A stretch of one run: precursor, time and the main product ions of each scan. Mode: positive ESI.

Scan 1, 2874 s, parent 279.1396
vs over 50%: 149.1186, 219.1237. m 5 to 20%: 201.1608, 205.2086, 233.1882, 256.0347, 269.8048. w up to 5%: 121.1166, 243.0858, 250.0542, 252.2737, 254.9948.

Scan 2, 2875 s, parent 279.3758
vs over 50%: 219.0976. s 20 to 50%: 149.0872. m 5 to 20%: 205.2159. w up to 5%: 124.9921, 173.0329, 201.1448, 233.2325, 237.9041, 255.8486, 257.3042.

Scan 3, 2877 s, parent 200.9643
vs over 50%: 160.0456. s 20 to 50%: 159.0030, 177.0524, 178.0614. m 5 to 20%: 118.1165. w up to 5%: 161.0538, 183.1168, 184.7833, 194.9343.

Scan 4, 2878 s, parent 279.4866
vs over 50%: 149.0953, 219.1204. s 20 to 50%: 201.0448, 205.1507. m 5 to 20%: 204.9052. w up to 5%: 81.1167, 151.1481, 163.1801, 189.8983, 195.2105, 217.1175, 233.2065, 251.1793, 260.9295.

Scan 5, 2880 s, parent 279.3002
vs over 50%: 219.0998. s 20 to 50%: 149.1131. m 5 to 20%: 201.0674, 205.0624, 223.0243, 233.2184, 255.9190. w up to 5%: 210.9083, 220.0858, 237.8999, 245.1792, 253.0878, 261.2173, 268.1237.

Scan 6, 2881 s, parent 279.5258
vs over 50%: 219.1310. m 5 to 20%: 149.0289, 157.1171, 167.1171, 201.1211, 204.9216, 205.2060, 251.1481, 255.8858. w up to 5%: 219.9348, 233.1436, 237.9916, 260.8435.

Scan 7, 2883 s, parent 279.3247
vs over 50%: 219.1333. s 20 to 50%: 149.1380. m 5 to 20%: 201.1966, 205.1200, 233.1989. w up to 5%: 251.0552, 255.9900.

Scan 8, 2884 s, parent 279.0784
vs over 50%: 219.1504. s 20 to 50%: 149.1118. m 5 to 20%: 91.0914, 201.0689, 205.1229, 233.1514, 234.0542, 259.9609, 268.0565. w up to 5%: 196.9597, 215.1479, 217.1790, 254.9914, 255.9295, 256.1904.

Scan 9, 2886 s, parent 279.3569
vs over 50%: 219.0802. s 20 to 50%: 149.1020, 205.0809. m 5 to 20%: 201.1044, 233.1398. w up to 5%: 165.0232, 215.2105, 237.9713, 255.9319, 273.9115.

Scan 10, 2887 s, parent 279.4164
vs over 50%: 149.1185, 219.1344. s 20 to 50%: 205.1104. m 5 to 20%: 201.0510, 225.2735, 250.2105, 251.0544, 255.9201. w up to 5%: 167.0542, 237.9333, 254.2734.

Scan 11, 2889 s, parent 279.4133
vs over 50%: 219.1464. s 20 to 50%: 201.1047. m 5 to 20%: 149.1132, 205.1865. w up to 5%: 204.9057, 223.1939, 251.2622, 255.9809, 259.9920.

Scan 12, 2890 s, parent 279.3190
vs over 50%: 219.1395. s 20 to 50%: 149.1267, 201.1205. m 5 to 20%: 205.1164. w up to 5%: 173.0950, 206.1482, 221.0237, 233.0910, 255.9609.

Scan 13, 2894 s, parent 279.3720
vs over 50%: 219.1146. s 20 to 50%: 149.1493, 201.1502. m 5 to 20%: 205.1318, 233.1247, 242.9295, 251.0859, 255.9343. w up to 5%: 203.9298, 220.2035, 234.2420, 242.1174, 255.0620, 274.1490.

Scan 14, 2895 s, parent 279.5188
vs over 50%: 219.1178. s 20 to 50%: 149.1234. m 5 to 20%: 201.1433, 205.2039, 233.0645, 255.8984. w up to 5%: 215.1799, 220.9292, 237.9603, 239.0546, 251.1488, 261.2058, 269.0544, 269.8980.

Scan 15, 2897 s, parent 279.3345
vs over 50%: 219.1329. s 20 to 50%: 149.1405. m 5 to 20%: 201.0866, 205.1467, 233.0022, 237.9505, 255.8922, 256.1226, 259.9608, 261.1809. w up to 5%: 141.1473, 223.1626.

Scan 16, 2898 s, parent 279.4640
vs over 50%: 219.1196. s 20 to 50%: 149.1062, 205.1138. m 5 to 20%: 201.1564, 256.0044, 256.9920. w up to 5%: 145.1481, 200.8687, 220.0235, 221.2733, 237.8359, 243.2417, 250.9097, 261.9824, 276.9590.

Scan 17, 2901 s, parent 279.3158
vs over 50%: 219.1133. s 20 to 50%: 149.1407. m 5 to 20%: 201.0874, 205.1079. w up to 5%: 95.1172, 238.0858, 250.9917, 252.0576.

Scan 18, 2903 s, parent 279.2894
vs over 50%: 149.1342, 219.1362. m 5 to 20%: 191.1168, 201.1095, 205.1370, 255.9783. w up to 5%: 165.0243, 173.1485, 185.1168, 187.2417, 220.0854, 232.9292.

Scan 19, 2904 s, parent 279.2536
vs over 50%: 149.0933, 219.1520. s 20 to 50%: 205.0456. m 5 to 20%: 191.1479, 201.1142, 223.0245, 249.2421, 251.0233. w up to 5%: 167.1167, 173.1164, 205.2596, 210.9914, 233.1797, 237.9603, 255.9837, 261.3022.

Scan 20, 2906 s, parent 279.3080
vs over 50%: 219.1218. s 20 to 50%: 149.0735, 201.1336, 205.1350. m 5 to 20%: 251.0519, 255.9322, 275.2733. w up to 5%: 150.1792, 167.1275, 233.1696.

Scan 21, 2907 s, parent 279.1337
vs over 50%: 149.1075, 219.1160. s 20 to 50%: 205.0743. m 5 to 20%: 201.1090, 250.0470, 261.3043. w up to 5%: 137.1792, 173.0668, 191.0856, 232.8982, 255.8983, 262.0845.

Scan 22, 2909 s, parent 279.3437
vs over 50%: 149.1281, 219.1150. s 20 to 50%: 201.1228. m 5 to 20%: 205.1462, 233.0856. w up to 5%: 96.0854, 164.9916, 191.1167, 238.9294, 243.2393, 255.9294, 261.1790.

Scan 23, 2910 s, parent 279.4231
vs over 50%: 149.1140, 219.0883. s 20 to 50%: 205.1975. m 5 to 20%: 201.1612, 261.2293. w up to 5%: 121.1486, 134.0855, 204.9047, 229.0540, 233.1289, 238.8672, 254.8983, 255.9294.

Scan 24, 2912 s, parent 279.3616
vs over 50%: 149.0980, 219.1436. s 20 to 50%: 205.1734. m 5 to 20%: 129.1482, 159.1479, 191.1823, 201.1297, 215.2106, 250.8921, 255.8993. w up to 5%: 172.9922, 223.2114, 232.7421, 254.8041, 255.1804, 256.0466, 256.7733, 262.1166.

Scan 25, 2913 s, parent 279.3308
vs over 50%: 149.1691, 219.1026. m 5 to 20%: 167.0545, 205.1302, 223.1482, 233.0768, 243.1171, 250.9965, 261.1480. w up to 5%: 189.0859, 201.1881, 204.8673, 215.1479, 237.9606, 255.9917, 267.2731.

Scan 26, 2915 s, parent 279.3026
vs over 50%: 219.1382. s 20 to 50%: 149.1164, 205.1742. m 5 to 20%: 164.9608, 201.0972, 233.1798, 243.1747. w up to 5%: 153.8324, 191.1404, 237.9101, 251.1082, 255.8807, 261.9290.

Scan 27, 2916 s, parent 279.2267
vs over 50%: 149.1069, 219.1213. m 5 to 20%: 201.0751, 205.1355, 250.9898. w up to 5%: 164.1790, 167.0816, 237.2107, 237.9296, 250.1105, 255.8675, 259.8737, 262.0543.

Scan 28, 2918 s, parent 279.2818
vs over 50%: 219.1381. s 20 to 50%: 149.0907. m 5 to 20%: 201.1192, 204.8566, 205.1632, 255.9270. w up to 5%: 159.0373, 191.1471, 250.8986, 261.9583, 263.2106, 269.0865.

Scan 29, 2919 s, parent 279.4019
vs over 50%: 149.1355, 219.1284. s 20 to 50%: 205.1464. m 5 to 20%: 201.0569, 204.8981. w up to 5%: 223.1480, 239.0238, 251.0232, 260.0278, 261.1796, 277.0485.

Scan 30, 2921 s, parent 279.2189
vs over 50%: 149.1084, 219.1125. s 20 to 50%: 201.1354, 205.0877. m 5 to 20%: 233.1482, 250.9294, 255.8701. w up to 5%: 205.2152, 247.2421, 255.0223, 276.8359.

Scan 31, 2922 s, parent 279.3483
vs over 50%: 219.1298. s 20 to 50%: 149.1312. m 5 to 20%: 201.1478, 205.0756, 250.9785. w up to 5%: 141.1164, 167.1679, 180.8983, 183.1167, 255.8355, 257.9376.

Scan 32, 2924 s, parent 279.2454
vs over 50%: 149.1222, 219.1250. m 5 to 20%: 165.0233, 201.1603, 205.1308, 220.0977, 248.1484. w up to 5%: 215.2427, 243.3042, 250.9767, 254.0553, 261.0655, 261.2892.

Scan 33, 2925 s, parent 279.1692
vs over 50%: 149.1344, 219.1089. m 5 to 20%: 201.0981, 205.1480, 255.8435. w up to 5%: 215.2107, 220.2729, 223.2008, 237.1170, 249.9849, 250.8717, 254.8981, 256.2128, 261.1733.

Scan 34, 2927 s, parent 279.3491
vs over 50%: 219.1236. s 20 to 50%: 149.1089, 205.1173. m 5 to 20%: 201.0626, 223.1543. w up to 5%: 237.1702, 255.9411.

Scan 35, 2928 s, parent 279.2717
vs over 50%: 219.1457. s 20 to 50%: 149.0957, 205.1771. m 5 to 20%: 201.0624, 250.9902, 261.0905. w up to 5%: 167.0857, 173.1793, 233.0231, 237.1794, 243.0855, 255.9007.

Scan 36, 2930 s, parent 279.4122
vs over 50%: 219.1247. s 20 to 50%: 149.0774. m 5 to 20%: 201.1534, 205.1564, 261.1794.

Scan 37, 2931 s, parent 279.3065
vs over 50%: 149.0852, 219.1329. s 20 to 50%: 205.1416. m 5 to 20%: 201.0482, 250.9182. w up to 5%: 201.2259, 261.2419, 274.1169.

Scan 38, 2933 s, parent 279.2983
vs over 50%: 219.1508. s 20 to 50%: 149.1442, 205.1195. m 5 to 20%: 201.0753, 266.9039. w up to 5%: 167.0855, 233.1478, 235.8671, 276.9294.

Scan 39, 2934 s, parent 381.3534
vs over 50%: 215.1975, 243.1411, 261.2130. s 20 to 50%: 163.1228, 181.1514, 197.1388, 199.2113, 205.1690, 233.1238, 247.1617, 275.1279. m 5 to 20%: 123.0854, 139.1268, 147.1894, 159.1700, 166.1393, 169.1481, 173.1915, 183.1962, 187.1468, 191.2109, 212.1482, 217.0455, 225.1476, 229.1884, 251.2420, 257.1794, 279.2047, 293.1761, 294.0856, 316.3355, 321.9355, 339.9608, 340.2764, 357.8375, 358.8112.

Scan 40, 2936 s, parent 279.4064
vs over 50%: 219.1420. s 20 to 50%: 149.1042, 205.1518. m 5 to 20%: 201.1175, 220.0543. w up to 5%: 239.0547, 242.0321, 243.1800.

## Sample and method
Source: Chlosyne lacinia
This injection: method: positive mode, ion trap; extract: methanol:water 7:3
Data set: C.lacinia e T. diversifolia
